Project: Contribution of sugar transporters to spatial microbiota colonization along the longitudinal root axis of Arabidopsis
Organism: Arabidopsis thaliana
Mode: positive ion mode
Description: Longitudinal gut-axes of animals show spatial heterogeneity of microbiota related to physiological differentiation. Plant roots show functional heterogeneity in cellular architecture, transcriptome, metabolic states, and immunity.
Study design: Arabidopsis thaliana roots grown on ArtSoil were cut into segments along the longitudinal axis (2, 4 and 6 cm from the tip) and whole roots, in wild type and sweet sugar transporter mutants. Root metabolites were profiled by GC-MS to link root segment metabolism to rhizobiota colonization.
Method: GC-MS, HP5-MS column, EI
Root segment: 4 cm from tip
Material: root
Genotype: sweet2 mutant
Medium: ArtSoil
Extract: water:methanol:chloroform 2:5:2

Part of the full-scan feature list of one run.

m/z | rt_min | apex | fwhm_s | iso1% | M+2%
111.0 | 7.15 | 1.1e4 | 1 | - | -
155.0 | 7.15 | 8.0e4 | 1 | 13 | 7
355.1 | 7.15 | 3.6e4 | 1 | 38 | 24
267.0 | 7.15 | 2.9e4 | 1 | 27 | 19
81.0 | 7.15 | 1.4e4 | 1 | 9 | 17
71.0 | 7.20 | 3.5e4 | 1 | - | -
101.0 | 7.20 | 1.4e4 | 1 | - | -
71.1 | 7.32 | 1.2e4 | 2 | - | -
85.1 | 7.32 | 1.0e4 | 2 | - | -
187.1 | 7.39 | 1.5e4 | 1 | 18 | 6
281.0 | 7.52 | 1.2e5 | 1 | 28 | 19
369.1 | 7.52 | 4.7e4 | 1 | 37 | 24
265.0 | 7.52 | 1.4e4 | 1 | 27 | 26
207.0 | 7.52 | 1.4e4 | 2 | 20 | 14
241.0 | 7.56 | 2.8e4 | 1 | 18 | 10
126.0 | 7.66 | 1.9e4 | 2 | - | -
139.0 | 7.66 | 1.4e4 | 2 | - | -
132.1 | 7.67 | 5.4e5 | 1 | 11 | 6
73.1 | 7.67 | 3.2e5 | 1 | 10 | -
89.0 | 7.67 | 7.0e4 | 1 | 10 | 5
103.0 | 7.67 | 1.3e4 | 2 | - | -
102.0 | 7.67 | 1.1e4 | 1 | - | -
191.1 | 7.67 | 1.1e4 | 1 | - | -
86.0 | 7.67 | 1.1e4 | 2 | - | -
146.1 | 7.68 | 1.1e4 | 1 | - | -
119.1 | 7.68 | 9.7e3 | 2 | 14 | 10
71.1 | 7.73 | 1.6e5 | 2 | 7 | -
85.1 | 7.73 | 1.1e5 | 2 | 8 | -
70.1 | 7.73 | 3.5e4 | 2 | - | -
170.2 | 7.73 | 2.6e4 | 1 | 16 | -
84.1 | 7.73 | 2.4e4 | 2 | - | -
99.1 | 7.73 | 2.4e4 | 2 | 12 | 9
98.1 | 7.73 | 2.4e4 | 2 | - | -
113.1 | 7.73 | 2.0e4 | 2 | 9 | -
112.1 | 7.73 | 1.7e4 | 2 | - | -
126.1 | 7.73 | 1.1e4 | 2 | - | -
83.1 | 7.73 | 1.0e4 | 2 | - | -
85.1 | 7.86 | 1.2e4 | 2 | - | -
71.1 | 7.89 | 1.8e4 | 2 | - | -
73.1 | 7.92 | 1.5e5 | 1 | 10 | -
134.0 | 7.92 | 6.7e4 | 1 | 11 | 24
110.0 | 7.92 | 5.5e4 | 1 | 5 | -
77.0 | 7.92 | 4.1e4 | 2 | - | -
228.1 | 7.92 | 2.2e5 | 1 | 13 | 5
184.0 | 7.92 | 9.5e4 | 1 | 11 | 4
285.1 | 7.92 | 9.9e3 | 1 | 15 | 6
117.0 | 7.96 | 9.7e3 | 2 | - | -
281.0 | 7.96 | 2.5e4 | 1 | 30 | 19
156.0 | 7.97 | 1.1e4 | 2 | 16 | 7
71.1 | 7.98 | 1.8e4 | 2 | - | -
85.1 | 7.98 | 1.4e4 | 2 | - | -
144.1 | 7.99 | 3.5e4 | 1 | 15 | -
169.0 | 8.03 | 1.3e4 | 1 | 21 | 10
133.0 | 8.04 | 1.6e4 | 2 | - | -
169.0 | 8.08 | 1.7e4 | 1 | 16 | 7
211.0 | 8.10 | 9.4e4 | 1 | 16 | 9
255.1 | 8.10 | 3.1e4 | 1 | 19 | 8
227.0 | 8.10 | 1.6e4 | 2 | 22 | 8
133.0 | 8.10 | 1.4e4 | 2 | - | -
270.1 | 8.10 | 1.6e4 | 1 | 17 | 10
73.1 | 8.16 | 4.7e4 | 2 | - | -
281.0 | 8.16 | 8.5e4 | 1 | 29 | 18
171.1 | 8.16 | 3.5e4 | 1 | 18 | 13
189.1 | 8.16 | 3.1e4 | 1 | 22 | 17
369.1 | 8.16 | 2.9e4 | 1 | 36 | 25
207.0 | 8.16 | 9.7e3 | 2 | 23 | 19
174.1 | 8.19 | 1.1e4 | 1 | - | -
73.1 | 8.28 | 7.2e4 | 2 | 11 | -
117.1 | 8.28 | 4.4e4 | 1 | 12 | 14
116.1 | 8.28 | 1.9e4 | 1 | - | -
103.0 | 8.28 | 1.1e4 | 1 | 15 | -
131.0 | 8.28 | 5.3e4 | 2 | 13 | -
179.0 | 8.32 | 4.8e4 | 2 | 16 | 5
105.0 | 8.32 | 2.7e4 | 2 | 11 | -
135.0 | 8.32 | 2.2e4 | 2 | - | -
110.0 | 8.33 | 1.4e4 | 2 | - | -
175.1 | 8.42 | 6.3e5 | 2 | 15 | 1
190.1 | 8.42 | 1.1e5 | 1 | 17 | 1
65.1 | 8.42 | 1.9e4 | 2 | - | -
80.0 | 8.42 | 1.7e4 | 2 | - | -
66.0 | 8.42 | 1.5e4 | 2 | - | -
119.1 | 8.42 | 1.3e4 | 2 | 12 | -
128.0 | 8.42 | 9.9e3 | 2 | - | -
91.0 | 8.42 | 2.8e4 | 2 | 10 | 6
115.0 | 8.42 | 1.5e4 | 2 | - | -
105.0 | 8.42 | 1.3e4 | 2 | - | -
159.1 | 8.42 | 9.7e3 | 2 | - | -
71.1 | 8.45 | 2.4e4 | 2 | - | -
99.1 | 8.45 | 9.3e3 | 2 | - | -
85.1 | 8.46 | 3.4e4 | 2 | 8 | -
201.1 | 8.46 | 3.2e4 | 1 | 18 | 5
117.0 | 8.46 | 1.9e4 | 2 | - | -
131.1 | 8.50 | 2.4e4 | 2 | - | -
84.1 | 8.52 | 1.3e4 | 2 | - | -
174.1 | 8.57 | 1.1e5 | 2 | 20 | 9
100.0 | 8.57 | 1.4e4 | 2 | - | -
86.0 | 8.57 | 1.0e4 | 2 | - | -
158.1 | 8.62 | 9.6e3 | 2 | - | -
71.1 | 8.64 | 5.8e4 | 2 | - | -
85.1 | 8.64 | 4.2e4 | 2 | 9 | 26
113.1 | 8.64 | 1.3e4 | 2 | 14 | -
70.1 | 8.64 | 1.2e4 | 2 | - | -
99.1 | 8.64 | 1.2e4 | 2 | - | -
84.1 | 8.64 | 1.1e4 | 2 | - | -
218.1 | 8.65 | 3.0e4 | 1 | 24 | 11
204.1 | 8.65 | 1.4e4 | 1 | - | -
129.0 | 8.65 | 1.1e4 | 1 | - | -
205.1 | 8.65 | 1.4e5 | 2 | 20 | -
117.0 | 8.65 | 5.5e4 | 2 | 14 | -
103.0 | 8.65 | 4.4e4 | 2 | - | -
203.1 | 8.65 | 1.0e4 | 2 | - | -
299.1 | 8.66 | 6.3e6 | 1 | 28 | 16
73.1 | 8.66 | 9.5e5 | 2 | 9 | 8
283.0 | 8.66 | 3.9e5 | 1 | 24 | 15
207.0 | 8.66 | 3.2e5 | 1 | 20 | 17
147.1 | 8.66 | 3.2e5 | 2 | 16 | 11
133.0 | 8.66 | 2.4e5 | 2 | 17 | -
193.0 | 8.66 | 2.2e5 | 1 | 18 | 22
191.0 | 8.66 | 1.9e5 | 1 | 21 | -
225.0 | 8.66 | 1.6e5 | 1 | 17 | -
211.0 | 8.66 | 1.5e5 | 1 | 15 | 9
135.0 | 8.66 | 8.4e4 | 2 | 13 | 28
131.0 | 8.66 | 7.3e4 | 2 | - | -
151.0 | 8.66 | 5.4e4 | 1 | 10 | 12
189.0 | 8.66 | 5.3e4 | 1 | 23 | -
227.0 | 8.66 | 5.0e4 | 1 | 17 | 7
269.0 | 8.66 | 4.7e4 | 1 | 24 | 14
221.1 | 8.66 | 4.5e4 | 1 | 23 | 19
119.0 | 8.66 | 3.5e4 | 2 | - | -
115.0 | 8.66 | 3.5e4 | 2 | - | -
180.9 | 8.66 | 3.0e4 | 2 | 12 | 25
177.0 | 8.66 | 2.9e4 | 2 | - | -
77.0 | 8.66 | 2.9e4 | 2 | - | -
179.0 | 8.66 | 2.4e4 | 1 | 22 | -
121.0 | 8.66 | 2.3e4 | 1 | 11 | 27
267.0 | 8.66 | 2.2e4 | 1 | 26 | -
253.0 | 8.66 | 2.1e4 | 1 | 22 | -
165.0 | 8.66 | 2.1e4 | 2 | 20 | -
105.0 | 8.66 | 1.7e4 | 2 | - | -
163.0 | 8.66 | 1.4e4 | 1 | 20 | -
132.0 | 8.66 | 1.4e4 | 2 | - | -
167.0 | 8.66 | 1.1e4 | 2 | 16 | -
61.0 | 8.66 | 1.0e4 | 2 | 11 | 18
314.1 | 8.66 | 1.3e6 | 1 | 26 | 14
313.1 | 8.66 | 2.5e4 | 2 | - | -
255.0 | 8.66 | 1.7e4 | 1 | 22 | 12
173.0 | 8.73 | 4.2e4 | 1 | 14 | -
131.0 | 8.73 | 3.4e4 | 2 | 11 | -
129.0 | 8.73 | 1.7e4 | 2 | - | -
101.0 | 8.73 | 1.6e4 | 1 | 13 | -
85.1 | 8.73 | 1.3e4 | 2 | - | -
116.0 | 8.73 | 9.6e3 | 2 | - | -
171.0 | 8.76 | 1.4e4 | 1 | 13 | -
183.0 | 8.79 | 1.7e4 | 1 | - | -
231.1 | 8.82 | 1.6e4 | 1 | 25 | 12
85.1 | 8.94 | 1.2e4 | 2 | - | -
71.1 | 8.94 | 9.9e3 | 2 | - | -
174.1 | 9.02 | 2.1e4 | 1 | - | -
147.1 | 9.03 | 2.2e5 | 2 | 16 | 9
73.1 | 9.03 | 5.2e4 | 2 | 10 | -
247.1 | 9.04 | 2.5e4 | 1 | 28 | 11
341.0 | 9.09 | 5.8e4 | 1 | 35 | 24
73.1 | 9.09 | 3.8e4 | 2 | - | -
429.1 | 9.09 | 3.0e4 | 1 | 43 | 29
325.0 | 9.10 | 1.1e4 | 2 | - | -
116.1 | 9.11 | 1.1e4 | 1 | - | -
85.1 | 9.14 | 1.9e4 | 2 | - | -
71.1 | 9.14 | 2.7e4 | 2 | - | -
189.0 | 9.29 | 1.5e4 | 1 | 22 | 17
292.1 | 9.29 | 1.3e4 | 1 | 29 | 16
184.0 | 9.33 | 1.2e4 | 2 | 11 | 10
245.1 | 9.38 | 1.9e4 | 1 | 21 | 10
221.1 | 9.45 | 9.9e3 | 2 | 25 | 16
117.0 | 9.51 | 2.7e4 | 1 | 11 | 8
73.1 | 9.51 | 4.8e4 | 2 | 10 | -
215.1 | 9.51 | 3.9e4 | 1 | 20 | 6
132.0 | 9.51 | 1.1e4 | 1 | - | -
145.1 | 9.51 | 3.6e5 | 1 | 10 | -
97.1 | 9.51 | 3.2e5 | 1 | 9 | 4
129.1 | 9.51 | 1.4e5 | 1 | 10 | 16
69.1 | 9.51 | 1.0e5 | 1 | - | -
72.1 | 9.51 | 4.4e4 | 1 | - | -
114.1 | 9.51 | 2.3e4 | 1 | - | -
84.1 | 9.51 | 2.0e4 | 1 | - | -
110.1 | 9.51 | 1.5e4 | 1 | - | -
95.1 | 9.51 | 1.5e4 | 1 | - | -
70.1 | 9.51 | 1.4e4 | 1 | - | -
96.1 | 9.51 | 1.4e4 | 1 | - | -
115.1 | 9.52 | 3.6e5 | 1 | 9 | -
127.1 | 9.52 | 1.9e5 | 1 | - | -
111.1 | 9.52 | 7.5e4 | 1 | 12 | 29
128.1 | 9.52 | 7.0e4 | 1 | - | -
109.1 | 9.52 | 6.9e4 | 1 | - | -
71.1 | 9.52 | 4.3e4 | 1 | - | -
83.1 | 9.52 | 3.2e4 | 1 | - | -
87.1 | 9.52 | 2.7e4 | 1 | 9 | 21
201.1 | 9.52 | 2.5e4 | 1 | 14 | 4
85.1 | 9.52 | 2.2e4 | 2 | - | -
82.1 | 9.52 | 1.2e4 | 1 | - | -
149.1 | 9.60 | 1.7e4 | 2 | 16 | 14
119.0 | 9.60 | 1.2e4 | 2 | 12 | -
193.0 | 9.60 | 1.8e4 | 2 | 16 | 8
204.1 | 9.60 | 1.4e5 | 1 | 19 | 9
218.1 | 9.60 | 8.3e4 | 1 | 21 | 8
73.1 | 9.60 | 5.7e4 | 2 | 10 | -
100.1 | 9.60 | 1.7e4 | 2 | - | -
188.1 | 9.60 | 1.3e4 | 2 | - | -
278.1 | 9.60 | 9.5e3 | 2 | 27 | 18
156.1 | 9.65 | 3.1e4 | 1 | 14 | 6
201.1 | 9.83 | 1.9e4 | 1 | 18 | 10
145.1 | 9.83 | 9.9e3 | 1 | - | -
218.1 | 9.90 | 5.1e4 | 2 | - | -
73.1 | 9.90 | 4.8e4 | 2 | 11 | -
219.1 | 9.90 | 4.8e4 | 2 | 25 | 11
117.0 | 9.90 | 2.8e4 | 2 | 12 | 7
291.1 | 9.90 | 2.0e4 | 1 | - | -
292.1 | 9.90 | 1.3e4 | 1 | - | -
101.0 | 9.90 | 1.2e4 | 2 | - | -
70.1 | 9.91 | 1.9e4 | 2 | - | -
98.1 | 9.91 | 1.4e4 | 2 | - | -
128.1 | 9.91 | 1.1e4 | 2 | - | -
71.1 | 9.91 | 1.1e5 | 2 | 7 | -
85.1 | 9.91 | 8.2e4 | 2 | 8 | 5
99.1 | 9.91 | 2.3e4 | 2 | - | -
69.1 | 9.91 | 1.6e4 | 2 | - | -
198.2 | 9.91 | 1.6e4 | 2 | 20 | 3
127.1 | 9.91 | 1.5e4 | 2 | - | -
113.1 | 9.91 | 1.4e4 | 2 | - | -
84.1 | 9.91 | 1.4e4 | 2 | - | -
83.1 | 9.91 | 1.2e4 | 2 | - | -
112.1 | 9.91 | 1.1e4 | 2 | - | -
126.1 | 9.91 | 1.1e4 | 2 | - | -
141.1 | 9.91 | 1.0e4 | 2 | - | -
221.1 | 9.99 | 3.3e4 | 2 | 25 | 13
281.0 | 9.99 | 1.2e4 | 2 | 32 | -
201.1 | 10.04 | 2.5e4 | 2 | 20 | 6
145.1 | 10.04 | 1.1e4 | 2 | - | -
220.1 | 10.07 | 9.7e3 | 1 | 24 | 13
160.1 | 10.22 | 1.7e4 | 1 | 14 | 5
218.1 | 10.39 | 1.2e4 | 2 | - | -
243.1 | 10.46 | 2.6e4 | 2 | 25 | 11
224.0 | 10.58 | 1.0e4 | 1 | 16 | 8
350.1 | 10.64 | 4.0e4 | 2 | 36 | 18
73.1 | 10.64 | 2.7e4 | 2 | - | -
155.1 | 10.78 | 1.1e4 | 2 | 16 | 8
281.0 | 10.89 | 2.7e4 | 2 | 28 | 19
326.9 | 10.89 | 9.4e3 | 2 | 30 | 29
71.1 | 10.91 | 9.7e3 | 3 | - | -
147.1 | 10.93 | 2.8e5 | 2 | 16 | 10
73.1 | 10.93 | 2.3e5 | 2 | 9 | -
233.1 | 10.93 | 1.2e5 | 2 | 20 | 9
245.1 | 10.93 | 6.1e4 | 2 | 21 | 12
189.1 | 10.93 | 4.7e4 | 2 | - | -
190.1 | 10.93 | 4.1e4 | 2 | - | -
133.0 | 10.93 | 3.5e4 | 2 | 18 | 9
191.1 | 10.93 | 3.1e4 | 2 | 23 | 8
175.0 | 10.93 | 2.7e4 | 2 | 18 | 22
335.1 | 10.93 | 2.6e4 | 2 | 27 | 14
265.1 | 10.93 | 2.0e4 | 2 | 25 | 15
307.1 | 10.93 | 2.0e4 | 2 | 32 | 16
101.0 | 10.93 | 1.8e4 | 2 | 13 | -
217.1 | 10.93 | 1.7e4 | 2 | 24 | 14
117.0 | 10.93 | 1.5e4 | 2 | 13 | 20
171.0 | 10.93 | 1.4e4 | 2 | 18 | 21
131.0 | 10.93 | 1.4e4 | 2 | - | -
263.1 | 10.93 | 1.3e4 | 2 | 27 | -
306.1 | 10.93 | 1.0e4 | 2 | - | -
174.1 | 11.02 | 9.4e3 | 2 | - | -
73.1 | 11.03 | 4.0e4 | 2 | 11 | -
117.1 | 11.03 | 3.0e4 | 2 | 13 | 9
116.0 | 11.03 | 1.7e4 | 2 | - | -
97.1 | 11.11 | 6.4e4 | 2 | 10 | 8
75.0 | 11.11 | 5.8e4 | 2 | 8 | -
109.1 | 11.11 | 9.6e3 | 2 | - | -
159.1 | 11.11 | 1.4e5 | 2 | 17 | 5
73.1 | 11.11 | 8.2e4 | 2 | 11 | -
83.1 | 11.11 | 7.6e4 | 2 | 9 | -
155.1 | 11.11 | 7.6e4 | 2 | 11 | 5
216.1 | 11.11 | 4.9e4 | 2 | 24 | 6
245.1 | 11.11 | 4.4e4 | 2 | 24 | 7
143.0 | 11.11 | 4.2e4 | 2 | 17 | 25
215.1 | 11.11 | 4.1e4 | 2 | - | -
69.0 | 11.11 | 3.1e4 | 2 | - | -
117.0 | 11.11 | 2.8e4 | 2 | 12 | 10
139.1 | 11.11 | 2.7e4 | 2 | 11 | 28
231.1 | 11.11 | 2.0e4 | 2 | 16 | 10
213.1 | 11.11 | 1.9e4 | 2 | - | -
125.1 | 11.11 | 1.9e4 | 2 | - | -
111.1 | 11.11 | 1.8e4 | 2 | 13 | -
127.1 | 11.11 | 1.5e4 | 2 | - | -
129.0 | 11.11 | 1.3e4 | 2 | - | -
229.1 | 11.11 | 1.2e4 | 2 | 23 | -
217.0 | 11.23 | 1.1e4 | 2 | - | -
232.1 | 11.25 | 1.6e5 | 2 | 20 | 8
100.0 | 11.25 | 2.2e4 | 2 | - | -
202.1 | 11.25 | 1.4e4 | 2 | 20 | 23
188.1 | 11.25 | 1.3e4 | 2 | - | -
218.1 | 11.25 | 3.1e4 | 2 | 20 | 9
74.1 | 11.25 | 9.5e3 | 3 | - | -
73.1 | 11.27 | 8.4e4 | 3 | - | -
258.1 | 11.27 | 3.2e4 | 2 | 22 | 10
156.1 | 11.27 | 2.9e5 | 2 | 14 | 5
230.1 | 11.27 | 2.5e4 | 2 | 23 | -
174.1 | 11.29 | 2.8e4 | 2 | - | -
84.0 | 11.29 | 2.6e4 | 2 | - | -
304.1 | 11.33 | 1.4e4 | 2 | 34 | 17
174.1 | 11.33 | 4.3e4 | 2 | 20 | 8
83.1 | 11.39 | 1.4e4 | 2 | - | -
115.1 | 11.39 | 1.1e4 | 2 | - | -
173.1 | 11.39 | 4.9e4 | 2 | 20 | 7
73.1 | 11.39 | 4.5e4 | 2 | 13 | -
155.1 | 11.39 | 3.8e4 | 2 | - | -
97.1 | 11.39 | 3.6e4 | 2 | 11 | 21
117.0 | 11.39 | 2.5e4 | 2 | 12 | 9
245.1 | 11.39 | 1.7e4 | 2 | 24 | 7
159.0 | 11.39 | 1.7e4 | 2 | 19 | 6
229.1 | 11.39 | 1.7e4 | 2 | 22 | -
231.1 | 11.39 | 1.6e4 | 2 | 21 | 6
157.0 | 11.39 | 1.5e4 | 2 | - | -
213.1 | 11.39 | 1.4e4 | 2 | 20 | 29
111.1 | 11.39 | 1.1e4 | 2 | 15 | -
143.0 | 11.39 | 9.3e3 | 2 | - | -
263.2 | 11.46 | 2.8e5 | 2 | 22 | 6
73.1 | 11.46 | 4.6e4 | 3 | - | -
278.2 | 11.46 | 4.6e4 | 2 | 25 | 7
239.0 | 11.51 | 4.0e4 | 1 | 22 | 10
342.1 | 11.51 | 2.2e4 | 1 | 32 | 15
221.1 | 11.62 | 1.8e4 | 2 | 27 | 15
217.0 | 11.69 | 9.9e3 | 2 | 23 | 12
383.2 | 11.79 | 2.2e4 | 2 | 28 | 12
363.1 | 11.79 | 1.9e4 | 2 | 22 | 6
148.1 | 11.81 | 1.9e5 | 2 | 16 | 1
174.1 | 11.81 | 8.5e4 | 2 | 14 | 5
133.1 | 11.81 | 1.5e4 | 2 | - | -
156.1 | 12.03 | 2.0e4 | 2 | - | -
239.0 | 12.04 | 5.9e4 | 1 | 21 | 10
73.1 | 12.04 | 5.5e4 | 2 | 10 | -
342.1 | 12.04 | 8.3e4 | 1 | 31 | 15
246.1 | 12.18 | 2.1e5 | 2 | 21 | 9
73.1 | 12.18 | 6.1e4 | 2 | 11 | -
128.1 | 12.18 | 4.1e4 | 2 | - | -
156.1 | 12.18 | 3.5e4 | 2 | 17 | 15
230.1 | 12.18 | 2.1e4 | 2 | 23 | 14
348.1 | 12.18 | 1.6e4 | 2 | 31 | 16
84.0 | 12.18 | 1.2e4 | 2 | - | -
129.0 | 12.18 | 1.1e4 | 2 | - | -
174.1 | 12.35 | 9.4e3 | 2 | - | -
132.0 | 12.67 | 1.1e4 | 2 | - | -
73.1 | 12.67 | 3.3e4 | 3 | - | -
231.1 | 12.67 | 1.8e4 | 2 | 19 | 13
116.1 | 12.67 | 1.8e4 | 1 | - | -
141.1 | 12.67 | 1.1e4 | 2 | - | -
156.1 | 12.86 | 1.2e4 | 2 | - | -
155.1 | 12.86 | 1.0e4 | 2 | - | -
173.1 | 12.86 | 1.7e4 | 2 | 17 | -
292.2 | 12.91 | 1.7e4 | 2 | 26 | 8
277.2 | 12.92 | 3.8e4 | 2 | 23 | -
97.1 | 12.96 | 2.2e4 | 2 | 12 | 20
100.1 | 13.02 | 3.5e4 | 2 | - | -
113.1 | 13.02 | 1.1e4 | 2 | - | -
204.1 | 13.04 | 6.4e4 | 2 | 21 | 9
217.1 | 13.04 | 6.1e4 | 1 | 22 | 10
73.1 | 13.04 | 5.6e4 | 2 | 10 | -
333.1 | 13.04 | 1.8e4 | 1 | 32 | 16
191.1 | 13.04 | 1.4e4 | 2 | 16 | 12
129.0 | 13.04 | 1.1e4 | 2 | - | -
189.0 | 13.04 | 9.5e3 | 1 | - | -
221.1 | 13.07 | 9.2e3 | 2 | 26 | 17
227.1 | 13.25 | 1.0e4 | 1 | - | -
217.1 | 13.26 | 1.9e5 | 2 | - | -
73.1 | 13.26 | 1.3e5 | 2 | 10 | -
205.1 | 13.26 | 9.7e4 | 2 | 22 | 13
103.0 | 13.26 | 6.8e4 | 2 | 10 | 6
218.1 | 13.26 | 5.1e4 | 2 | - | -
129.0 | 13.26 | 4.4e4 | 2 | 16 | -
204.1 | 13.26 | 3.6e4 | 2 | - | -
117.0 | 13.26 | 2.7e4 | 2 | 12 | 9
219.1 | 13.26 | 2.0e4 | 2 | 20 | 28
133.0 | 13.26 | 1.8e4 | 2 | 16 | 11
191.1 | 13.26 | 1.8e4 | 2 | 20 | 11
203.1 | 13.26 | 1.7e4 | 2 | - | -
332.1 | 13.26 | 1.5e4 | 2 | - | -
243.1 | 13.26 | 1.4e4 | 2 | 27 | 20
319.2 | 13.26 | 8.6e4 | 2 | 31 | 15
307.1 | 13.26 | 5.9e4 | 2 | 28 | 14
189.1 | 13.26 | 3.7e4 | 2 | 21 | -
277.1 | 13.26 | 1.9e4 | 2 | 28 | 17
317.1 | 13.26 | 1.0e4 | 2 | 35 | -
157.0 | 13.26 | 9.2e3 | 2 | 16 | -
155.0 | 13.27 | 1.4e4 | 2 | - | -
186.0 | 13.27 | 1.2e4 | 2 | 19 | -
117.0 | 13.42 | 1.8e4 | 2 | 15 | 11
116.1 | 13.43 | 9.6e3 | 2 | - | -
292.1 | 13.52 | 9.3e3 | 2 | - | -
217.1 | 13.52 | 1.7e4 | 2 | - | -
333.1 | 13.52 | 9.7e3 | 2 | - | -
205.1 | 13.52 | 1.4e4 | 2 | - | -
299.0 | 13.53 | 1.4e4 | 2 | 24 | -
357.1 | 13.53 | 1.3e4 | 1 | 29 | 15
156.1 | 13.56 | 2.2e5 | 2 | 15 | 5
